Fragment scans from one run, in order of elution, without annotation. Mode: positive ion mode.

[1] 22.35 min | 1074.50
521.421 96
522.424 41
536.418 41
539.426 76
540.427 41
541.382 43
545.299 37
549.355 34
556.460 74
557.373 77
561.417 82
562.416 36
577.380 67
599.365 64
615.355 90
616.341 35
1053.647 58
1058.662 35
1059.661 58
1060.689 45
1062.567 56
1062.775 58
1065.607 67
1066.630 50
1067.666 100
1067.777 37
1068.687 88
1071.701 41

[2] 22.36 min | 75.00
51.023 7
53.001 17
53.039 10
54.002 3
55.052 6
56.047 3
58.028 3
58.066 5
58.998 2
59.049 100
60.044 35
60.078 3
61.029 10
65.039 4
68.047 4
69.043 25
70.064 7
72.044 2
72.080 6

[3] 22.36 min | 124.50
58.065 26
59.050 100
60.046 27
61.034 15
65.040 61
70.066 18
72.081 22
73.065 66
77.040 50
78.037 14
79.052 28
80.052 14
91.055 25
93.060 42
94.054 14
106.066 24
107.073 34
108.081 41
109.011 46
109.079 23
114.091 12
115.056 21
117.064 13
118.088 55
119.087 14
121.030 31
121.091 26
122.098 89

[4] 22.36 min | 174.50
57.069 7
59.049 5
65.040 6
67.055 7
73.065 7
79.055 7
81.071 6
91.055 6
93.064 8
102.092 16
107.084 8
115.057 6
117.067 6
133.103 6
135.111 13
143.075 5
149.024 18
149.118 6
152.143 7
157.087 7
158.099 6
158.155 100
159.096 5
159.159 11
161.087 5
170.098 9
171.100 6
172.110 8

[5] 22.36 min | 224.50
67.054 20
69.069 21
79.055 18
81.069 30
91.052 22
93.069 32
95.084 22
105.068 14
107.084 19
109.099 15
119.085 18
121.101 20
131.084 15
133.100 22
135.116 29
141.002 15
145.100 26
149.022 65
149.096 19
159.067 15
163.149 28
177.127 17
189.163 22
205.158 100
206.163 21
207.174 34
219.177 18
220.181 44

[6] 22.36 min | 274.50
55.054 4
57.070 6
67.054 10
69.070 4
71.085 5
81.070 11
93.069 5
95.084 11
107.086 4
109.100 5
121.101 6
123.114 4
133.100 6
135.115 6
137.131 6
145.101 4
147.116 4
149.023 100
150.026 15
158.154 6
205.085 6
219.210 4
237.222 3
245.226 5
256.301 7
263.235 9
270.278 37
271.280 9

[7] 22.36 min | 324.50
57.070 10
69.069 13
71.085 10
81.070 14
95.085 12
97.100 11
121.100 15
123.116 11
135.117 14
139.110 10
141.125 11
185.116 21
241.178 21
245.225 17
253.251 12
263.236 28
279.232 13
281.245 100
282.249 34
291.227 18
299.255 14
303.264 11
306.273 19
312.362 36
313.271 74
313.367 11
314.279 19
315.256 14

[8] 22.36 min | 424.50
133.098 15
171.138 38
195.126 19
369.322 12
375.325 12
385.314 19
387.328 41
388.330 11
389.343 41
390.347 12
391.346 18
393.328 13
397.345 16
401.342 25
403.358 41
404.359 15
405.373 73
406.375 14
407.345 26
411.330 34
412.330 12
413.344 45
414.344 15
415.359 100
416.365 23
417.349 18
419.350 19
421.339 25

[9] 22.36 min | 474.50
133.101 7
223.171 8
245.228 7
263.240 12
281.249 7
291.235 15
349.349 13
367.359 19
397.349 20
398.353 6
405.376 8
415.358 100
416.364 46
417.364 10
431.355 7
433.369 67
434.374 69
435.375 11
447.349 9
449.366 8
451.380 15
452.388 7
457.366 7
465.367 7
467.381 7
469.389 38
470.395 24
471.397 8

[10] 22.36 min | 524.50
223.170 17
263.237 12
343.265 15
347.296 11
375.362 16
379.286 19
389.322 12
391.359 35
405.374 18
407.316 14
457.403 13
467.389 30
468.393 12
485.400 38
486.406 17
501.395 51
502.400 20
503.410 100
504.414 49
505.422 24
507.345 54
508.351 27
509.350 14
517.388 23
519.405 33
520.409 13
521.420 99
522.424 74

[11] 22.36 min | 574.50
279.234 21
379.287 9
391.358 10
405.378 9
503.413 25
504.418 9
521.423 58
522.429 30
523.439 11
539.435 23
540.438 13
550.633 36
551.636 17
553.397 11
555.351 11
555.444 10
557.367 28
557.459 10
558.366 13
559.380 30
559.470 20
560.386 12
560.478 9
561.414 100
562.421 42
563.428 25
564.436 9
565.452 9

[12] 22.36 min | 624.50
279.234 35
573.455 44
575.469 37
591.469 52
593.476 40
601.385 36
601.511 34
603.408 53
603.529 31
604.406 30
605.419 96
606.435 41
607.446 68
608.459 33
609.459 100
610.186 42
610.462 38
611.458 51
613.443 76
614.455 43
615.347 66
615.448 60
616.453 32
617.461 76
618.466 37
619.481 81
620.475 41
621.441 44

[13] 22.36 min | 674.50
309.279 6
439.199 8
495.266 28
496.265 10
551.328 30
552.329 11
607.391 40
608.390 20
650.445 20
651.456 43
652.453 18
653.290 7
653.456 16
654.469 10
655.430 13
657.412 6
658.492 9
659.414 13
661.416 15
662.395 6
663.452 100
664.454 51
665.449 33
666.449 12
667.440 7
669.381 7
671.423 11
672.524 13

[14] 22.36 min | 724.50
184.072 100
663.438 40
664.452 14
700.536 14
701.407 81
702.408 29
702.534 17
703.402 21
703.573 46
704.542 44
705.452 23
706.472 16
707.484 30
708.490 25
709.483 38
710.416 16
711.401 18
712.565 17
713.442 37
715.441 32
715.550 14
716.446 16
716.548 32
717.558 22
718.532 22
719.512 27
721.491 37
722.484 27

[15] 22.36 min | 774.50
184.075 91
309.282 16
311.295 20
708.474 16
750.541 21
751.408 26
751.546 19
752.520 34
753.488 60
754.521 28
755.556 29
756.552 100
757.555 59
758.552 42
759.229 22
759.552 28
760.219 16
760.568 35
761.511 65
762.581 22
764.548 35
765.526 37
766.577 23
767.553 86
768.530 68
769.547 64
770.541 36
771.531 39

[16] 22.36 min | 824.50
184.074 37
311.297 22
355.073 49
371.101 41
429.089 19
445.121 24
800.573 18
801.565 23
803.480 18
804.556 21
804.602 14
805.541 47
806.572 100
807.573 45
808.576 25
809.539 18
810.562 23
812.591 13
813.609 16
814.584 17
815.559 28
816.555 28
817.575 27
818.565 17
819.545 39
820.533 23
821.518 14
822.559 16

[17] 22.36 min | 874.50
311.298 21
355.072 35
356.071 22
371.102 38
372.104 23
445.117 23
601.510 23
603.533 32
851.253 100
851.547 69
852.246 100
852.551 40
853.247 51
853.550 19
854.251 27
854.547 20
855.561 54
856.577 33
857.517 25
859.561 22
862.548 20
864.547 21
868.533 18
869.557 21
871.174 23
871.587 24
872.190 19
874.497 29

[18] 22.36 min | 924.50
298.994 14
311.295 16
469.384 17
627.530 19
901.518 100
902.513 47
903.467 15
903.538 37
904.555 25
905.046 13
905.547 24
907.564 31
908.598 22
909.559 36
910.550 33
911.436 13
911.495 18
911.579 18
912.461 14
913.478 13
913.612 17
914.538 32
915.528 13
915.601 22
916.099 20
919.603 14
921.996 23
924.509 15

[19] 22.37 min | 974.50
309.278 35
469.386 58
470.392 44
491.372 61
492.373 26
507.338 70
508.346 47
529.327 41
951.568 100
952.551 39
952.613 33
953.551 36
955.639 41
956.565 32
957.631 40
958.541 54
958.630 36
959.639 88
961.140 33
962.638 86
964.480 48
965.473 39
965.597 31
969.637 32
970.319 28
970.616 45
971.505 30
972.326 34

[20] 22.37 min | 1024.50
469.390 77
507.342 32
521.407 85
522.434 30
539.435 35
556.454 30
557.448 31
577.386 100
578.384 45
599.362 46
1000.650 45
1001.653 49
1002.694 58
1004.182 42
1006.585 58
1006.653 35
1007.581 31
1010.602 33
1012.575 61
1013.689 35
1015.553 46
1016.675 35
1017.647 53
1021.464 34
1021.616 35
1021.700 41
1022.660 28
1022.765 28

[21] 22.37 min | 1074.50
521.420 71
522.427 49
531.345 21
539.425 51
545.304 40
556.459 47
561.411 69
577.391 42
578.398 19
599.368 28
615.339 61
1011.637 38
1051.774 26
1055.658 41
1057.356 56
1058.664 34
1062.625 43
1063.573 33
1065.619 61
1065.690 33
1066.585 32
1066.716 47
1067.635 100
1067.784 19
1068.606 46
1068.770 71
1070.205 41
1071.757 35

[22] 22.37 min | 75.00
50.013 4
51.023 7
53.001 15
53.038 9
53.998 3
55.052 5
56.012 2
58.029 8
58.065 2
59.000 3
59.048 100
60.044 69
60.081 3
61.003 2
61.035 18
65.038 6
67.051 3
69.044 34
70.063 10
72.046 4
72.080 4
73.066 3

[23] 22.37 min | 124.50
53.039 19
58.066 32
59.050 100
60.046 27
65.039 80
72.082 34
73.065 66
77.039 57
79.057 21
80.054 17
81.070 24
83.048 19
91.055 32
92.053 18
93.057 41
94.054 17
100.075 17
103.056 27
106.067 32
107.074 33
108.081 38
109.011 76
109.078 22
118.086 49
120.080 20
121.031 34
121.088 38
122.098 74

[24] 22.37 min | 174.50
57.070 10
59.049 6
69.069 5
73.064 8
77.037 6
79.054 5
81.069 6
91.054 8
93.064 10
102.091 16
107.084 5
117.086 5
128.062 5
130.067 6
133.099 6
135.108 9
149.024 19
151.107 6
152.143 9
156.082 6
158.097 10
158.155 100
159.157 14
163.042 5
164.139 5
170.097 13
171.101 5
172.097 9

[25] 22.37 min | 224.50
67.053 14
69.068 15
79.054 20
81.070 20
91.053 27
93.069 27
95.085 33
107.083 23
121.101 22
133.103 18
135.115 23
145.104 23
147.119 17
149.023 100
153.088 14
153.126 15
159.066 19
163.147 26
177.128 20
187.149 17
189.161 17
205.158 81
206.162 28
207.173 20
208.176 17
217.107 23
219.174 26
220.184 37

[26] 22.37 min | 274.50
57.070 7
67.055 8
69.069 4
71.085 3
81.070 10
83.086 3
93.070 4
95.085 11
97.100 3
107.086 3
109.100 5
121.030 3
121.101 6
123.116 4
133.100 3
135.116 4
149.023 100
150.026 10
158.155 5
161.131 3
173.136 3
205.084 6
245.224 4
256.299 5
261.217 4
263.240 4
270.279 33
271.284 8

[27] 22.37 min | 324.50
81.071 14
95.087 11
97.102 9
109.103 11
121.103 10
123.116 10
133.101 9
141.127 11
147.078 9
151.098 9
185.118 19
241.183 14
245.226 17
253.250 9
263.235 26
281.248 100
282.249 23
291.235 10
299.258 24
304.297 12
305.283 9
306.279 15
307.266 9
312.364 33
313.273 52
313.368 9
314.278 15
315.255 13

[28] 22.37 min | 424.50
133.096 16
149.023 18
171.138 48
195.124 16
375.324 18
385.310 14
387.326 47
388.332 14
389.343 61
390.345 14
391.344 27
393.333 14
397.350 19
401.341 29
403.357 50
404.351 16
405.372 100
406.365 28
407.343 29
409.339 15
411.326 29
413.345 53
414.344 16
415.359 94
416.361 23
417.349 26
419.346 33
421.340 38

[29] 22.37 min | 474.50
133.101 7
245.229 7
263.239 12
279.235 6
281.250 8
291.235 18
349.348 15
367.360 21
368.363 8
397.349 22
398.354 8
405.373 9
415.359 100
416.364 48
417.364 9
431.358 9
433.369 72
434.375 41
435.377 11
447.350 9
449.364 8
451.381 15
452.386 8
457.370 7
465.370 6
469.390 41
470.395 26
471.396 9

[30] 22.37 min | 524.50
129.056 12
223.171 21
263.239 15
343.266 17
361.287 13
375.363 16
379.286 21
391.358 40
393.374 12
405.374 21
407.320 13
457.403 13
467.391 31
485.401 37
486.406 14
501.397 43
502.401 17
503.410 97
504.415 47
505.424 24
507.347 49
508.353 29
509.353 13
517.391 20
519.406 28
520.409 12
521.420 100
522.425 68

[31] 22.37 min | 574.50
279.234 17
281.247 9
379.286 9
391.357 11
405.373 9
503.410 25
504.413 10
521.421 62
522.425 34
523.433 10
539.432 24
540.436 10
545.450 7
550.630 28
551.636 13
553.408 9
555.347 10
557.363 20
557.456 8
558.366 9
559.381 24
559.470 15
560.384 8
560.477 9
561.412 100
562.415 78
563.425 20
565.433 7

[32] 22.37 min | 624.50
279.232 46
309.279 36
573.451 44
591.463 54
593.476 36
601.389 45
601.499 45
603.411 61
603.528 41
605.416 100
606.421 49
607.438 80
608.450 47
609.456 97
610.186 37
610.463 45
611.458 43
613.443 91
614.449 51
615.348 75
615.448 66
616.351 37
616.449 37
617.462 72
618.461 35
619.478 86
620.478 48
621.458 44

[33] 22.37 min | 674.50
495.266 24
496.266 7
551.327 31
552.333 14
607.392 37
608.394 17
609.392 5
650.447 20
651.457 40
652.461 18
653.288 10
653.463 15
654.475 8
655.406 8
656.506 6
657.450 7
659.433 13
660.431 5
661.411 16
662.426 7
663.455 100
664.461 49
665.453 31
666.459 10
667.381 10
669.389 15
671.424 11
672.516 10

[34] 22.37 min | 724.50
184.073 100
309.278 13
663.449 49
664.455 14
697.570 13
701.416 64
701.535 16
702.407 34
703.418 28
703.568 45
704.517 46
705.475 40
706.484 27
707.493 27
708.504 28
709.471 37
710.516 13
711.394 13
711.477 21
713.435 16
713.494 16
714.447 14
715.484 28
716.538 44
717.470 26
719.526 48
721.493 45
722.507 28

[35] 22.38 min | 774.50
184.073 87
311.295 26
521.456 23
751.406 30
751.538 33
753.513 58
754.531 48
756.560 100
757.555 86
758.222 27
758.564 23
759.530 47
760.570 51
761.569 53
762.514 23
762.562 32
763.550 49
764.525 31
765.561 26
766.533 27
766.688 27
767.542 79
767.687 25
768.548 69
769.549 38
770.530 33
771.440 27
771.544 44

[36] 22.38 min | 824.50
184.074 28
281.054 17
311.295 29
355.070 52
356.072 15
371.102 48
429.085 20
445.123 34
575.511 17
801.594 18
802.568 25
803.583 19
804.573 37
805.543 56
806.565 100
807.570 66
808.565 21
809.556 15
811.555 25
813.546 19
815.207 18
816.220 16
816.538 21
817.572 32
818.544 26
819.548 22
820.518 19
821.524 20

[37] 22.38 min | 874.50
355.070 50
356.070 26
357.068 21
371.101 47
372.106 36
445.119 18
601.521 28
603.538 21
816.218 22
850.252 18
851.255 94
851.547 43
852.254 100
852.550 44
853.245 60
853.554 24
854.253 27
854.560 26
855.244 21
855.573 29
857.550 38
863.548 35
871.178 23
871.577 39
872.088 18
872.184 26
872.574 27
874.493 35

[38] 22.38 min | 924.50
298.991 11
311.290 12
900.516 17
901.512 100
902.533 37
903.522 35
904.536 15
905.519 12
905.729 12
907.083 17
907.525 29
908.537 19
908.772 14
909.536 21
910.570 16
911.465 17
911.566 24
912.517 16
913.538 14
913.610 17
914.510 11
914.601 14
915.598 36
916.105 27
916.600 16
917.575 13
920.678 29
921.459 11

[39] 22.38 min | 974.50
309.282 30
469.387 100
470.394 27
491.369 54
507.345 81
508.352 31
529.319 29
950.608 43
951.079 38
951.561 57
952.578 40
953.481 27
953.559 38
953.671 52
954.632 33
956.642 52
957.646 32
958.654 57
959.662 43
960.135 32
960.620 32
962.117 29
963.475 38
965.491 52
967.705 30
969.609 27
970.593 44
972.636 50

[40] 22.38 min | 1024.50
469.388 60
470.397 32
507.354 56
521.421 52
522.422 28
539.425 45
556.454 33
559.383 24
561.412 63
577.382 100
578.387 23
1000.658 51
1003.680 40
1004.665 25
1005.188 23
1005.618 23
1006.550 39
1006.724 25
1008.302 40
1009.634 25
1011.567 28
1013.518 59
1013.809 39
1014.169 25
1016.644 41
1021.589 55
1022.590 25
1022.716 31

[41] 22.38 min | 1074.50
519.403 30
521.419 100
522.430 29
539.425 73
556.458 64
557.372 29
561.410 76
577.389 26
599.372 32
615.329 41
1052.665 39
1053.598 28
1053.832 36
1055.295 28
1058.633 27
1059.726 29
1060.750 27
1061.109 29
1062.744 81
1063.034 29
1065.679 36
1066.650 42
1067.614 58
1068.641 47
1069.597 72
1069.684 40
1070.188 27
1071.618 39

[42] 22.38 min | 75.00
50.017 4
51.023 6
52.028 6
53.003 19
53.039 17
55.054 6
56.052 5
58.030 3
58.065 8
58.876 2
59.051 100
59.858 3
60.046 70
61.036 19
65.040 6
68.056 5
69.045 31
70.066 7
72.081 7

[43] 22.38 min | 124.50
55.054 18
58.064 14
59.049 100
60.046 24
65.037 67
72.080 22
73.064 52
77.038 42
78.035 14
79.053 23
80.049 14
81.071 15
86.058 14
91.053 29
92.049 23
93.057 49
100.075 18
106.065 23
107.076 23
108.080 35
109.009 43
109.075 29
114.091 23
118.085 21
120.083 15
121.028 30
121.085 28
122.095 57

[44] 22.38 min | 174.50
55.053 6
57.069 11
67.053 6
73.064 8
79.053 7
81.069 5
91.052 8
93.062 9
102.090 14
115.055 6
117.058 5
121.094 8
135.103 8
149.021 24
150.025 5
152.144 10
153.130 5
156.077 8
157.087 6
158.097 12
158.154 100
159.158 11
161.095 5
163.040 6
163.125 6
164.140 5
170.097 10
172.099 5

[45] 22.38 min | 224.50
55.054 21
67.054 33
79.054 25
81.070 30
91.053 25
93.070 37
95.085 31
105.069 18
107.086 34
109.100 17
119.085 21
121.101 29
133.100 23
135.082 22
135.115 35
141.000 17
149.023 90
149.097 18
159.068 17
161.131 18
163.148 31
177.128 20
187.151 18
189.166 27
205.160 100
206.161 23
207.171 38
220.183 29

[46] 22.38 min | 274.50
57.071 7
67.056 10
69.071 4
71.086 5
81.071 12
93.071 4
95.087 13
97.103 4
109.103 5
121.030 4
121.101 6
123.118 6
133.102 5
135.118 6
137.134 4
147.118 4
149.025 100
150.028 18
158.156 5
161.134 4
205.087 5
245.228 7
251.200 4
256.302 6
261.225 4
263.239 10
270.282 32
271.286 7

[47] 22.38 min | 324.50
57.070 12
69.071 10
71.086 12
81.071 15
95.087 14
111.118 9
121.102 13
123.118 11
133.103 11
139.113 10
141.128 12
185.120 20
241.183 14
245.225 18
263.238 19
264.248 10
281.250 100
282.254 26
291.236 12
299.259 16
306.282 17
307.266 14
312.368 32
313.274 63
314.281 22
315.257 13
319.280 13
321.274 9

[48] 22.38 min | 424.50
133.099 11
171.138 28
195.123 14
307.263 11
369.316 10
375.323 13
385.310 18
387.327 26
389.342 35
390.340 13
391.345 12
393.326 10
397.345 15
401.338 25
402.343 10
403.352 42
404.358 14
405.369 85
406.375 32
407.343 30
411.325 22
413.341 42
414.345 16
415.357 100
416.359 24
417.349 13
419.335 32
421.340 31

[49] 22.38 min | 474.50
245.230 7
263.240 13
291.236 22
292.240 7
309.245 7
349.348 15
367.360 22
368.363 7
397.350 22
398.354 8
405.375 8
413.344 6
415.359 100
416.365 48
417.369 9
431.357 8
433.369 66
434.374 41
435.378 10
447.354 7
449.366 7
451.383 16
452.385 7
457.371 6
467.383 7
469.391 39
470.397 33
471.401 7

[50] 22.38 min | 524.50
111.046 13
129.056 16
223.171 23
245.228 12
263.240 15
343.266 21
375.364 21
379.287 23
389.322 12
391.359 40
393.373 13
405.375 26
407.319 13
457.405 15
467.392 32
485.400 39
486.403 16
501.396 37
502.403 12
503.411 96
504.415 50
505.424 23
507.347 44
508.351 23
517.389 17
519.406 23
521.421 100
522.425 70

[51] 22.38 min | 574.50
223.171 7
279.234 17
281.249 8
379.287 12
391.357 13
393.373 8
405.375 10
503.411 27
504.413 12
521.421 69
522.428 37
523.433 12
539.435 27
540.439 12
550.629 28
551.633 12
553.399 7
555.349 9
555.437 7
557.366 18
557.453 9
559.382 23
559.471 14
560.476 9
561.414 100
562.419 43
563.426 22
571.436 8

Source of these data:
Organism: Homo sapiens
Instrument: TripleTOF 5600+
Clinical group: NASH with hepatocellular carcinoma
Material: serum
Method: SWATH positive mode
Dataset: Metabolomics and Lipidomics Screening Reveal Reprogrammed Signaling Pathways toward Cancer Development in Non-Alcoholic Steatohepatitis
